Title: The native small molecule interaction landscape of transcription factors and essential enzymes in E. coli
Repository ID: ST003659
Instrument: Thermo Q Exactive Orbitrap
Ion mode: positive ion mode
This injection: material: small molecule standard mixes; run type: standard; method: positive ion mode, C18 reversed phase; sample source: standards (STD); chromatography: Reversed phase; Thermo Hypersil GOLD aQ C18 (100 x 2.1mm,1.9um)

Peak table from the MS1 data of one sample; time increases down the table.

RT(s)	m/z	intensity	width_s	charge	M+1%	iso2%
205	169.122	2.7e5	4	-	-	-
206	362.066	8.2e5	5	-	-	-
206	315.084	6.6e5	6	1	13	7
206	447.131	4.0e5	4	-	-	-
206	167.034	2.9e5	6	-	-	-
206	380.050	2.5e5	5	-	-	-
207	299.110	1.2e8	5	1	14	2
207	203.091	5.3e7	5	1	10	1
207	277.128	5.0e7	5	1	13	2
207	157.050	4.9e7	5	1	8	1
207	377.053	2.0e7	5	1	16	10
207	575.231	1.6e7	5	1	27	6
207	361.080	3.9e6	5	1	15	2
207	304.087	3.5e6	4	2	27	-
207	213.076	2.8e6	5	1	10	-
207	231.086	2.1e6	4	1	13	-
207	390.061	2.0e6	5	1	19	-
207	283.136	1.9e6	5	1	12	-
207	347.091	1.4e6	5	1	16	-
207	367.024	1.4e6	5	1	15	37
207	296.101	1.3e6	4	2	32	-
207	185.044	1.3e6	5	1	9	-
207	375.057	1.3e6	5	-	-	-
207	607.167	1.2e6	4	1	31	-
207	322.186	1.1e6	7	1	18	-
207	294.154	1.1e6	6	1	13	-
207	345.103	1.1e6	5	1	23	9
207	409.061	8.4e5	5	1	17	-
207	319.096	7.9e5	5	1	13	72
207	376.056	7.8e5	5	-	-	-
207	577.207	7.4e5	4	-	-	-
207	381.048	7.4e5	5	1	19	16
207	404.076	7.0e5	5	1	22	-
207	591.195	6.8e5	4	1	29	-
207	305.088	6.8e5	4	2	32	-
207	308.170	6.7e5	7	1	14	-
207	177.001	6.5e5	5	-	-	-
207	365.102	6.4e5	5	1	15	-
207	372.050	6.0e5	4	1	21	-
207	606.160	5.9e5	4	-	-	-
